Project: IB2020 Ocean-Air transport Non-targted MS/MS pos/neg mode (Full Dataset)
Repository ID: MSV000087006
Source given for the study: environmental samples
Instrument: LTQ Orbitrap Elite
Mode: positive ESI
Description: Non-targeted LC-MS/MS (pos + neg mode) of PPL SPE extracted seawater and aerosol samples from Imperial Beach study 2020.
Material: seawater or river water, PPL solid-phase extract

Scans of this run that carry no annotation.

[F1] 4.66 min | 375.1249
```text
375.124 | 45
375.160 | 100
375.194 | 5
```

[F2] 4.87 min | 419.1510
```text
419.148 | 36
419.191 | 100
```

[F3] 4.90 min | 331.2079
```text
331.171 | 19
331.206 | 100
```

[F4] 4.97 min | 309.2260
```text
58.976 | 17
59.049 | 51
102.060 | 18
114.156 | 17
117.091 | 42
189.090 | 18
191.052 | 17
207.100 | 20
207.116 | 27
235.095 | 25
235.112 | 29
236.289 | 18
239.105 | 28
249.128 | 59
259.115 | 83
265.189 | 20
267.101 | 27
267.136 | 29
277.087 | 27
277.121 | 100
277.158 | 41
281.118 | 37
281.151 | 32
285.072 | 21
291.102 | 31
291.137 | 33
```

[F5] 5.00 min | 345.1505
```text
273.166 | 3
345.148 | 100
```

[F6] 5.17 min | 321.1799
```text
320.060 | 83
321.058 | 100
321.088 | 43
321.121 | 95
321.154 | 26
321.217 | 65
321.257 | 25
```

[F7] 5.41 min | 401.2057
```text
74.060 | 2
135.079 | 4
147.079 | 1
160.111 | 1
161.095 | 3
173.095 | 7
207.231 | 1
208.131 | 1
234.111 | 42
312.231 | 1
383.195 | 1
401.207 | 100
```

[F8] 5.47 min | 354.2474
```text
55.890 | 9
80.882 | 15
87.066 | 9
138.905 | 9
140.089 | 10
149.989 | 11
159.080 | 15
169.046 | 9
188.070 | 25
202.085 | 24
212.118 | 18
220.096 | 10
230.080 | 12
234.111 | 16
243.293 | 15
248.093 | 12
262.106 | 79
266.173 | 18
276.816 | 11
280.116 | 22
280.157 | 9
290.100 | 61
294.134 | 55
294.166 | 39
304.121 | 10
313.244 | 10
322.127 | 100
322.159 | 26
336.217 | 17
```

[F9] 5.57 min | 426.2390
```text
408.227 | 100
```

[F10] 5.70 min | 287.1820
```text
286.070 | 2
287.085 | 38
287.140 | 9
287.181 | 100
```

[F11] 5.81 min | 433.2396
```text
432.273 | 2
433.235 | 26
433.279 | 100
```

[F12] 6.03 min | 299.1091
```text
211.056 | 7
225.072 | 2
271.077 | 4
287.996 | 1
299.107 | 100
```

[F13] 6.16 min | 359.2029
```text
359.167 | 20
359.202 | 100
```

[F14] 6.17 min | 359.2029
```text
359.166 | 18
359.202 | 100
359.234 | 3
```

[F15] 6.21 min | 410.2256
```text
154.086 | 1
155.089 | 1
164.106 | 1
208.132 | 1
310.173 | 1
372.250 | 1
373.253 | 1
380.215 | 1
410.226 | 100
```

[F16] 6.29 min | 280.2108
```text
100.979 | 16
114.980 | 16
136.031 | 23
212.025 | 26
232.170 | 15
236.024 | 63
238.182 | 18
248.090 | 25
248.128 | 28
252.099 | 33
255.841 | 17
256.025 | 30
257.036 | 36
258.030 | 27
260.023 | 100
262.178 | 18
264.018 | 66
275.998 | 19
278.033 | 36
```

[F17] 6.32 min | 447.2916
```text
446.099 | 1
447.215 | 12
447.293 | 100
```

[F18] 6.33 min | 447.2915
```text
447.216 | 14
447.294 | 100
```

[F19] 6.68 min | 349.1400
```text
62.984 | 10
63.067 | 12
81.061 | 10
89.058 | 20
113.945 | 10
123.080 | 11
155.025 | 100
156.100 | 13
184.068 | 12
199.050 | 24
221.992 | 12
259.321 | 12
275.123 | 15
275.300 | 11
285.071 | 13
305.168 | 14
307.164 | 13
321.112 | 20
321.149 | 14
325.005 | 11
```

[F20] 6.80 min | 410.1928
```text
126.888 | 22
155.025 | 51
155.184 | 31
226.145 | 24
378.154 | 47
392.185 | 100
407.996 | 25
```

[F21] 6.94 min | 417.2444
```text
345.223 | 3
417.247 | 100
```

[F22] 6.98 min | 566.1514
```text
74.002 | 34
85.934 | 37
115.926 | 38
127.121 | 35
128.075 | 33
130.147 | 41
142.086 | 92
181.840 | 37
197.764 | 34
202.797 | 43
316.227 | 59
328.126 | 40
350.361 | 37
369.372 | 39
373.155 | 52
444.132 | 60
462.146 | 100
548.135 | 72
```

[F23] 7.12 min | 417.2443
```text
407.996 | 100
```

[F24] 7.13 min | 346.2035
```text
61.010 | 2
69.069 | 2
93.068 | 2
107.084 | 2
110.059 | 8
111.043 | 2
128.070 | 17
129.053 | 2
135.116 | 6
146.095 | 3
153.126 | 3
158.063 | 23
159.047 | 10
176.073 | 100
177.057 | 2
194.084 | 100
280.190 | 4
286.144 | 2
298.200 | 49
314.140 | 2
328.193 | 25
329.178 | 2
346.206 | 54
```

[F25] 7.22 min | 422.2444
```text
354.240 | 3
390.217 | 100
407.998 | 3
409.000 | 1
422.238 | 31
```

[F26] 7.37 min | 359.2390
```text
226.216 | 1
270.242 | 1
279.093 | 1
359.238 | 100
```

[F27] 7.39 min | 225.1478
```text
225.064 | 3
225.094 | 2
225.148 | 100
```

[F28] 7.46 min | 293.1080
```text
91.054 | 1
109.101 | 1
191.107 | 1
201.091 | 1
201.128 | 1
215.107 | 1
215.143 | 1
219.058 | 1
219.101 | 1
219.138 | 1
233.114 | 2
233.149 | 1
243.138 | 1
247.169 | 1
251.106 | 1
251.144 | 1
257.153 | 1
261.075 | 1
261.108 | 1
261.148 | 1
265.085 | 1
265.122 | 1
265.157 | 1
269.036 | 1
273.032 | 1
275.163 | 1
275.200 | 1
287.049 | 1
291.044 | 1
293.109 | 100
```

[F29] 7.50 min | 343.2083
```text
240.231 | 7
241.234 | 10
326.175 | 1
343.207 | 100
```

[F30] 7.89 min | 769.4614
```text
51.068 | 5
72.970 | 6
99.983 | 6
114.145 | 6
160.874 | 5
178.990 | 5
186.117 | 6
192.240 | 6
233.874 | 6
259.162 | 7
268.056 | 5
280.748 | 6
367.744 | 6
382.323 | 6
385.990 | 7
656.570 | 7
659.043 | 6
662.133 | 6
709.428 | 14
710.437 | 23
753.442 | 8
769.459 | 100
```
